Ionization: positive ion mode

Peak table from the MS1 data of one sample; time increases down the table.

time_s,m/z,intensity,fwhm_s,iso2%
1037,561.521,8.6e1,8,-
1037,703.677,8.5e1,8,-
1037,413.275,7.7e1,7,-
1037,634.877,7.3e1,4,-
1037,733.724,7.0e1,4,-
1037,494.477,6.7e1,15,-
1037,809.884,3.4e1,4,-
1037,149.940,2.8e1,6,-
1037,462.405,1.9e1,4,-
1037,700.670,1.2e2,8,-
1037,643.593,1.1e2,12,-
1037,551.533,1.0e2,14,-
1037,422.346,9.4e1,5,-
1037,683.632,7.9e1,4,-
1037,705.693,6.9e1,4,-
1037,533.487,5.6e1,3,-
1037,803.794,3.4e1,3,-
1038,614.569,1.1e2,4,-
1038,628.578,9.9e1,5,-
1038,669.611,8.6e1,4,-
1038,762.755,4.1e1,4,-
1038,466.436,3.9e1,2,-
1038,560.529,1.2e2,4,-
1038,566.886,9.9e1,6,-
1038,144.989,8.7e1,5,-
1038,555.577,6.8e1,10,-
1038,559.500,6.4e1,10,-
1038,401.942,4.4e1,9,-
1038,741.876,4.4e1,3,-
1038,136.027,2.7e1,7,-
1039,362.937,1.1e2,4,-
1039,569.600,6.9e1,4,-
1039,802.803,6.6e1,5,-
1039,492.456,5.9e1,5,-
1039,647.627,1.2e2,4,-
1039,670.638,1.1e2,3,-
1039,553.550,9.7e1,5,-
1039,498.908,8.6e1,12,-
1039,712.685,8.0e1,4,-
1039,599.517,5.3e1,6,-
1039,530.463,4.9e1,7,-
1040,659.627,1.1e2,6,-
1040,681.658,9.1e1,5,-
1040,539.544,8.8e1,5,-
1040,677.679,1.3e2,3,-
1040,675.647,1.1e2,6,-
1040,906.832,5.3e1,4,-
1040,355.289,5.1e1,4,-
1040,480.458,4.9e1,8,-
1040,796.750,4.2e1,7,-
1040,784.740,3.1e1,8,-
1041,532.481,8.3e1,17,-
1041,706.741,8.3e1,3,-
1041,617.574,1.1e2,6,-
1041,563.539,1.0e2,8,-
1041,671.622,9.1e1,8,-
1041,547.514,6.1e1,4,-
1042,587.532,8.4e1,17,-
1042,713.657,7.6e1,6,-
1042,701.669,7.5e1,5,-
1042,493.446,4.1e1,4,-
1042,741.897,3.8e1,11,-
1042,645.616,1.2e2,9,-
1042,565.548,1.2e2,16,-
1042,560.521,1.1e2,4,-
1042,770.866,7.8e1,4,-
1042,523.511,7.5e1,5,-
1042,492.467,5.7e1,6,-
1042,801.744,2.2e1,4,-
1043,549.513,8.1e1,4,-
1043,640.654,8.1e1,6,-
1043,738.686,6.1e1,4,-
1043,102.091,2.2e1,3,-
1043,603.565,1.1e2,4,-
1043,352.362,1.1e2,3,-
1043,586.532,8.6e1,5,-
1043,693.715,6.9e1,7,-
1043,129.992,4.7e1,26,-
1043,456.462,1.9e1,5,-
1044,691.685,9.0e1,5,-
1044,516.451,3.8e1,2,-
1044,686.653,1.2e2,6,-
1044,716.706,1.0e2,5,-
1044,655.596,7.8e1,5,-
1044,766.736,4.3e1,4,-
1045,642.601,1.2e2,21,-
1045,670.620,9.3e1,7,-
1045,698.662,9.0e1,5,-
1045,716.692,8.1e1,4,-
1045,742.514,4.4e1,3,-
1045,524.526,1.3e2,23,-
1045,631.595,1.3e2,12,-
1045,561.512,9.2e1,7,-
1045,508.494,8.6e1,4,-
1045,572.527,7.9e1,5,-
1045,144.990,7.7e1,8,-
1045,326.882,2.4e1,7,-
1046,560.526,1.2e2,9,-
1046,770.843,9.3e1,3,-
1046,546.503,8.5e1,11,-
1046,514.522,3.9e1,8,-
1046,659.632,1.3e2,9,-
1046,265.968,1.1e2,4,-
1046,669.621,8.2e1,7,-
1046,480.460,5.6e1,4,-
1046,870.812,4.8e1,7,-
1046,877.859,3.6e1,5,-
1047,702.684,1.1e2,4,-
1047,706.716,1.0e2,12,-
1047,510.507,9.9e1,12,-
1047,657.620,8.8e1,5,-
1047,506.470,7.5e1,4,-
1047,519.467,4.7e1,7,-
1047,522.508,1.2e2,11,-
1047,675.659,1.1e2,6,-
1047,614.567,1.1e2,3,-
1047,684.647,1.0e2,8,-
1047,679.704,9.2e1,6,-
1047,498.502,7.7e1,8,-
1047,517.446,5.5e1,10,-
1048,692.695,1.3e2,6,-
1048,651.658,1.2e2,8,-
1048,593.584,1.2e2,5,-
1048,704.714,1.1e2,4,-
1048,558.515,7.4e1,5,-
1048,547.504,7.3e1,4,-
1049,728.694,8.6e1,5,-
1049,782.744,3.7e1,3,-
1049,651.662,1.3e2,3,-
1049,686.658,1.2e2,21,-
1049,691.685,1.0e2,7,-
1049,707.697,7.8e1,4,-
1049,780.713,3.2e1,3,-
1049,149.938,3.0e1,7,-
1050,877.877,3.9e1,4,-
1050,1042.808,3.4e1,4,-
1050,304.980,2.0e1,4,-
1050,581.584,1.3e2,6,-
1050,548.522,1.2e2,8,-
1050,566.897,1.1e2,12,-
1050,687.655,1.1e2,3,-
1050,567.563,1.0e2,4,-
1050,685.437,7.2e1,7,-
1050,443.332,4.7e1,7,-
1051,601.538,1.1e2,6,-
1051,732.721,7.5e1,5,-
1051,655.594,6.4e1,4,-
1051,717.719,6.0e1,3,-
1051,615.555,8.9e1,7,-
1051,657.601,7.5e1,4,-
1051,555.612,3.2e1,5,-
1052,704.702,1.2e2,17,-
1052,714.688,9.4e1,10,-
1052,506.473,7.4e1,6,-
1052,680.692,1.2e2,16,-
1052,577.551,1.1e2,11,-
1052,534.514,1.0e2,3,-
1052,685.643,9.4e1,11,-
1052,634.883,9.2e1,10,-
1052,520.488,9.0e1,10,-
1052,537.523,8.2e1,7,-
1052,129.992,5.1e1,14,-
1052,605.911,4.6e1,8,-
1052,102.089,2.2e1,6,-
1053,637.636,1.2e2,13,-
1053,614.570,1.1e2,7,-
1053,687.645,9.8e1,4,-
1053,563.537,8.7e1,8,-
1053,587.532,7.4e1,4,-
1053,482.475,6.6e1,6,-
1053,555.543,4.7e1,4,-
1053,355.288,3.5e1,7,-
1053,574.538,1.2e2,27,-
1053,548.515,1.2e2,6,-
1053,629.579,1.0e2,19,-
1053,115.089,9.8e1,53,-
1053,575.525,9.7e1,10,-
1053,586.536,8.8e1,4,-
1053,683.648,8.1e1,4,-
1053,533.489,6.2e1,5,-
1053,782.741,3.2e1,5,-
1054,579.567,1.2e2,6,-
1054,603.559,1.2e2,6,-
1054,642.605,1.2e2,8,-
1054,698.670,7.5e1,7,-
1054,669.606,7.0e1,4,-
1054,508.490,8.5e1,5,-
1054,712.669,6.3e1,3,-
1054,703.689,6.2e1,5,-
1054,186.161,3.0e1,5,-
1055,753.716,3.1e1,9,-
1055,560.516,9.2e1,3,-
1055,724.674,6.5e1,5,-
1055,507.473,4.5e1,4,-
1055,530.470,4.5e1,3,-
1055,769.718,2.8e1,6,-
1056,684.650,8.2e1,4,-
1056,146.985,6.0e1,6,-
1056,671.625,7.0e1,3,-
1056,103.958,3.7e1,8,-
